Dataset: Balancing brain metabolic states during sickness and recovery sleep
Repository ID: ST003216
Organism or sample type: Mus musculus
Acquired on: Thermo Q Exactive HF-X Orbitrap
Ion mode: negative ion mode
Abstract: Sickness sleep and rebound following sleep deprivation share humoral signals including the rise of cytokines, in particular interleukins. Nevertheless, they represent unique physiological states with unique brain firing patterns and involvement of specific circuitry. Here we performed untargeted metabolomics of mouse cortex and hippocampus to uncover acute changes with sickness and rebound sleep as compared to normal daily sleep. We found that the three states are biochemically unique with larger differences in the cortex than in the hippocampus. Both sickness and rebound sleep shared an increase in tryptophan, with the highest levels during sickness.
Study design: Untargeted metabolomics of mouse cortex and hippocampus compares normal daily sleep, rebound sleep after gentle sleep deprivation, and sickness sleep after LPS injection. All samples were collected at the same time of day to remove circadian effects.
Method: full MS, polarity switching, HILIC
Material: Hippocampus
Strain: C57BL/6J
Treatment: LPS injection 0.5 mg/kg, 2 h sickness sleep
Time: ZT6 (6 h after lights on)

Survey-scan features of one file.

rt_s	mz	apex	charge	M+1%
321	101.061	4.5e6	-	-
321	76.970	5.9e5	-	-
322	83.025	1.0e6	-	-
322	235.082	9.0e5	1	10
322	121.052	6.9e5	-	-
322	91.030	4.6e5	-	-
322	122.036	3.2e5	-	-
323	112.985	8.4e5	-	-
323	163.062	5.3e5	-	-
323	145.052	4.8e5	-	-
323	150.067	3.4e5	-	-
324	107.036	1.9e6	1	4
324	134.047	1.2e6	-	-
325	189.040	8.8e5	-	-
328	73.029	2.5e6	-	-
328	187.072	2.2e6	1	8
330	219.175	3.2e6	-	-
330	166.993	1.1e6	-	-
334	128.035	4.2e6	-	-
334	111.009	8.1e5	1	7
335	91.022	4.6e6	-	-
335	166.993	1.1e6	-	-
336	106.041	3.1e6	-	-
336	132.056	8.1e5	-	-
336	163.062	5.4e5	-	-
336	145.052	4.2e5	-	-
336	133.052	3.6e5	-	-
338	174.041	2.1e6	-	-
339	191.020	4.6e6	-	-
339	219.175	3.0e6	-	-
340	112.051	1.0e6	-	-
341	372.970	5.5e5	-	-
342	93.034	4.1e6	-	-
342	106.041	4.1e6	1	6
343	84.009	1.2e6	-	-
343	166.993	1.1e6	1	3
344	73.029	2.3e6	-	-
344	112.051	1.0e6	-	-
344	111.009	7.3e5	-	-
346	80.917	9.7e5	-	-
347	128.035	4.7e6	-	-
347	121.029	4.1e6	-	-
348	87.045	3.5e6	-	-
348	123.021	4.0e5	-	-
350	106.041	3.3e6	-	-
350	174.041	2.0e6	-	-
350	132.057	1.2e6	1	7
350	148.051	5.9e5	-	-
350	145.052	4.9e5	-	-
350	136.051	4.4e5	-	-
350	163.062	4.1e5	-	-
350	134.036	4.1e5	-	-
350	120.057	4.0e5	-	-
350	133.052	3.9e5	-	-
350	159.068	3.3e5	-	-
351	130.087	3.2e6	-	-
351	147.067	3.6e5	-	-
352	91.022	4.5e6	-	-
352	89.024	2.5e6	-	-
352	121.052	8.0e5	-	-
352	171.068	4.5e5	-	-
352	173.083	4.0e5	-	-
353	121.029	4.1e6	-	-
353	76.970	7.5e5	-	-
355	73.029	2.3e6	-	-
356	107.036	1.1e6	-	-
356	147.030	5.7e5	-	-
357	80.917	2.0e6	-	-
357	140.919	5.9e5	-	-
357	254.933	3.6e5	-	-
358	91.022	5.0e6	-	-
358	101.061	4.3e6	-	-
358	87.045	3.4e6	-	-
358	78.919	1.8e6	-	-
358	142.917	6.5e5	-	-
358	123.021	4.4e5	-	-
359	169.098	9.1e5	1	11
359	147.030	6.2e5	-	-
359	252.935	3.8e5	-	-
359	270.102	3.6e5	-	-
360	174.956	4.6e5	-	-
360	155.046	4.3e5	-	-
361	106.041	3.9e6	-	-
361	89.024	3.3e6	-	-
361	83.025	2.8e6	-	-
361	109.041	2.4e6	-	-
361	132.057	1.7e6	-	-
361	107.036	1.7e6	-	-
361	91.030	1.1e6	-	-
361	121.052	1.0e6	-	-
361	82.041	9.5e5	-	-
361	145.052	9.4e5	-	-
361	148.051	8.8e5	-	-
361	136.051	8.5e5	-	-
361	111.056	8.0e5	-	-
361	124.051	7.6e5	-	-
361	134.036	7.4e5	-	-
361	120.057	7.3e5	-	-
361	173.083	6.0e5	-	-
361	97.041	5.9e5	-	-
361	122.036	5.8e5	-	-
361	133.052	5.5e5	-	-
361	92.025	5.3e5	-	-
361	157.052	5.2e5	-	-
361	131.036	4.8e5	-	-
361	150.067	4.7e5	-	-
361	175.062	4.4e5	-	-
361	147.067	4.3e5	-	-
361	125.035	3.7e5	-	-
361	95.025	3.6e5	-	-
361	121.040	3.5e5	-	-
361	186.078	3.5e5	-	-
361	118.041	3.4e5	-	-
361	146.072	3.4e5	-	-
362	178.072	7.9e5	1	7
362	116.072	5.4e5	-	-
362	136.101	4.0e5	-	-
364	264.109	4.9e5	-	-
364	202.108	4.2e5	1	12
365	147.030	7.2e5	-	-
365	132.030	6.3e5	-	-
366	76.970	7.8e5	-	-
367	270.946	1.8e6	1	7
367	166.993	1.2e6	1	4
368	101.061	4.0e6	-	-
368	255.233	2.1e6	-	-
368	147.030	8.6e5	-	-
368	121.050	4.0e5	-	-
369	123.021	6.5e5	-	-
369	174.956	6.4e5	-	-
371	151.040	1.2e6	-	-
371	102.056	8.1e5	-	-
373	84.009	1.3e6	-	-
373	112.051	1.1e6	-	-
373	111.009	9.1e5	-	-
373	182.964	7.6e5	-	-
373	134.047	4.7e5	-	-
374	121.029	4.3e6	-	-
374	151.026	3.5e6	-	-
374	78.959	5.2e5	-	-
375	115.076	5.0e6	-	-
375	91.022	4.9e6	-	-
375	105.019	4.9e5	-	-
376	93.034	4.2e6	-	-
376	151.040	1.3e6	-	-
377	129.092	2.5e6	-	-
378	135.031	4.4e6	1	5
378	130.087	3.7e6	-	-
378	219.175	3.2e6	-	-
378	111.009	1.0e6	1	8
378	95.980	1.0e6	-	-
378	535.154	9.2e5	1	26
378	268.071	6.9e5	1	7
378	66.769	4.7e5	-	-
378	66.770	3.6e5	-	-
379	174.041	2.0e6	-	-
379	84.009	1.2e6	-	-
379	478.161	1.1e6	1	22
379	170.997	9.8e5	-	-
379	317.100	3.8e5	-	-
379	557.136	3.2e5	1	23
381	91.022	4.8e6	-	-
381	166.993	1.1e6	-	-
381	449.024	5.5e5	-	-
381	254.015	4.3e5	-	-
383	174.956	9.1e5	-	-
383	154.057	8.5e5	-	-
383	78.959	5.2e5	-	-
384	143.108	3.4e6	-	-
384	170.997	1.5e6	-	-
384	85.029	1.4e6	-	-
385	95.980	1.0e6	-	-
386	147.030	1.5e6	-	-
387	151.040	1.4e6	-	-
388	101.061	4.1e6	-	-
388	73.029	2.5e6	-	-
388	95.980	1.0e6	-	-
388	76.970	9.3e5	-	-
390	121.029	4.3e6	-	-
390	163.061	1.9e6	1	7
390	172.958	5.0e5	-	-
390	342.567	3.3e5	-	-
391	143.108	3.3e6	-	-
391	166.994	1.1e6	-	-
391	187.097	5.7e5	1	11
391	136.040	4.0e5	-	-
392	154.057	4.2e6	-	-
392	148.044	1.5e6	1	7
392	208.986	1.3e6	-	-
392	78.959	5.5e5	-	-
392	99.009	4.8e5	-	-
393	84.009	1.2e6	1	4
393	111.009	1.1e6	-	-
394	73.029	2.3e6	-	-
394	170.997	2.1e6	-	-
394	135.030	2.1e6	-	-
394	106.041	1.3e6	-	-
394	174.956	1.1e6	-	-
394	95.980	1.1e6	-	-
394	152.534	3.3e5	-	-
395	390.134	1.6e6	1	14
395	350.109	4.0e5	-	-
397	96.977	6.8e5	-	-
399	91.022	4.3e6	-	-
399	135.030	2.5e6	-	-
399	174.041	1.7e6	-	-
399	372.970	8.9e5	-	-
399	222.098	6.3e5	1	9
400	196.065	1.3e6	-	-
400	107.036	5.5e5	-	-
401	258.075	5.9e5	1	10
402	170.997	1.7e6	-	-
402	105.019	3.9e5	-	-
403	92.928	5.2e5	-	-
404	165.019	1.2e6	-	-
405	121.029	4.0e6	-	-
405	78.959	6.1e5	-	-
406	102.056	7.2e5	-	-
408	203.082	2.9e6	-	-
408	152.996	1.1e6	-	-
409	489.239	5.3e5	1	26
410	173.057	6.9e5	-	-
411	85.029	1.3e6	-	-
411	101.024	9.0e5	-	-
411	189.004	7.4e5	-	-
412	135.030	4.7e6	-	-
412	203.082	4.4e6	1	12
412	242.078	4.1e6	1	9
412	278.055	3.1e6	1	9
412	142.998	1.1e6	-	-
413	117.019	8.5e5	-	-
413	94.990	3.7e5	-	-
413	239.059	3.3e5	-	-
413	161.009	3.2e5	-	-
414	121.029	3.7e6	-	-
414	93.034	3.6e6	-	-
415	228.993	4.0e6	-	-
415	173.009	2.6e6	-	-
415	187.097	2.6e6	1	10
415	256.059	2.4e6	1	9
415	294.993	1.4e6	-	-
415	96.977	8.2e5	-	-
415	93.045	5.9e5	-	-
415	293.997	3.8e5	-	-
417	208.934	4.4e6	-	-
417	243.062	3.7e6	1	9
417	87.009	1.5e6	-	-
417	134.894	9.4e5	-	-
417	153.030	4.5e5	-	-
419	258.075	4.7e5	-	-
420	121.029	3.6e6	-	-
421	174.956	1.8e6	-	-
421	87.009	1.7e6	-	-
422	116.071	1.2e6	-	-
422	76.970	7.0e5	-	-
422	280.068	3.9e5	-	-
422	98.974	3.9e5	-	-
422	329.922	3.5e5	-	-
423	188.093	4.6e5	-	-
423	139.016	3.3e5	-	-
424	122.085	1.4e6	-	-
424	330.919	1.3e6	-	-
424	269.054	8.0e5	-	-
424	156.946	4.9e5	-	-
426	173.009	4.3e6	-	-
426	215.033	1.2e6	-	-
426	209.989	4.3e5	-	-
427	187.038	1.6e6	-	-
428	317.099	3.6e6	1	14
428	239.003	9.9e5	-	-
428	286.912	8.8e5	-	-
428	212.023	8.7e5	-	-
428	189.040	7.7e5	-	-
429	122.085	3.4e6	-	-
429	232.924	6.3e5	-	-
429	94.990	4.4e5	-	-
430	210.931	2.4e6	-	-
430	210.983	2.2e6	1	7
430	87.009	2.0e6	-	-
430	72.943	1.4e6	-	-
430	185.022	6.8e5	-	-
430	209.934	6.1e5	-	-
430	132.868	5.7e5	-	-
430	228.009	5.0e5	-	-
431	116.072	4.3e6	1	5
431	122.085	3.7e6	-	-
431	187.038	2.8e6	1	9
431	181.029	2.3e6	1	4
431	252.066	1.8e6	1	7
431	111.009	1.6e6	-	-
431	215.033	1.6e6	-	-
431	130.957	1.2e6	-	-
431	211.039	5.2e5	-	-
431	132.954	4.7e5	-	-
431	288.909	4.5e5	-	-
432	174.956	2.1e6	-	-
432	151.061	5.3e5	-	-
433	210.931	2.3e6	-	-
433	94.925	1.2e6	-	-
433	255.035	1.1e6	-	-
433	96.977	9.2e5	-	-
433	258.921	8.6e5	-	-
433	242.080	5.9e5	-	-
433	132.030	5.0e5	-	-
433	192.088	4.7e5	-	-
435	116.072	3.3e6	-	-
435	87.009	2.0e6	-	-
435	312.908	1.2e6	1	24
435	332.916	5.7e5	-	-
435	254.038	3.4e5	-	-
436	121.029	3.0e6	-	-
436	248.054	2.4e6	-	-
436	92.928	2.1e6	-	-
436	333.095	2.0e6	1	10
436	96.962	7.9e5	-	-
436	178.054	6.1e5	-	-
436	276.931	4.0e5	-	-
437	187.038	1.8e6	-	-
437	174.899	7.8e5	-	-
437	172.901	7.7e5	-	-
437	136.891	4.6e5	-	-
437	280.132	3.8e5	-	-
438	169.098	1.1e6	1	9
438	120.070	1.0e6	-	-
438	96.977	7.9e5	-	-
438	156.946	6.7e5	-	-
438	198.954	5.9e5	-	-
438	304.016	3.2e5	-	-
439	196.065	3.2e6	-	-
439	94.925	1.4e6	-	-
439	97.973	9.7e5	-	-
439	132.946	5.0e5	-	-
439	252.941	4.9e5	-	-
439	108.902	3.6e5	-	-
439	110.899	3.3e5	-	-
440	70.946	3.5e6	-	-
440	72.943	2.9e6	-	-
440	215.033	2.0e6	1	6
440	78.959	7.3e5	-	-
440	80.965	6.2e5	-	-
440	314.905	5.5e5	-	-
440	74.940	5.0e5	-	-
440	336.898	4.0e5	-	-
441	142.998	2.4e6	-	-
441	287.052	2.0e6	1	11
441	152.996	1.7e6	-	-
441	111.020	1.4e6	-	-
442	226.012	1.8e6	1	6
442	134.894	1.3e6	-	-
442	283.068	4.3e5	-	-
442	239.003	4.1e5	-	-
444	114.056	2.7e6	1	5
444	120.070	2.3e6	-	-
444	145.014	1.8e6	-	-
444	111.009	1.6e6	-	-
444	166.993	1.0e6	-	-
445	121.029	3.6e6	-	-
445	84.009	1.4e6	-	-
445	327.057	3.8e5	-	-
445	316.980	3.6e5	-	-
446	185.012	3.6e5	-	-
447	76.970	8.8e5	-	-
448	157.123	3.9e6	-	-
449	168.078	4.4e5	-	-
450	211.001	4.5e6	1	6
450	121.029	4.0e6	-	-
450	165.040	2.9e6	-	-
450	139.984	2.8e6	1	2
450	95.980	9.8e5	-	-
452	91.022	4.6e6	-	-
452	85.029	1.3e6	-	-
452	112.051	1.2e6	-	-
452	167.021	1.1e6	-	-
452	182.964	7.2e5	-	-
454	107.036	3.7e6	-	-
454	246.057	2.2e6	-	-
454	208.986	2.1e6	-	-
454	196.065	1.6e6	-	-
454	132.057	1.5e6	-	-
454	106.041	1.4e6	-	-
454	226.012	8.5e5	-	-
454	134.895	8.3e5	-	-
454	208.934	7.9e5	-	-
454	248.054	7.4e5	-	-
454	134.047	7.2e5	-	-
454	109.041	7.1e5	-	-
454	210.983	6.9e5	-	-
454	148.051	6.5e5	-	-
454	163.062	6.4e5	-	-
454	215.033	6.2e5	-	-
454	171.067	5.6e5	-	-
454	190.051	4.6e5	-	-
454	157.051	4.1e5	-	-
454	108.021	3.9e5	-	-
456	167.021	4.5e6	1	5
456	197.022	2.1e6	1	4
456	166.994	1.3e6	-	-
457	282.084	5.0e6	1	11
457	91.022	4.6e6	-	-
457	87.009	2.6e6	-	-
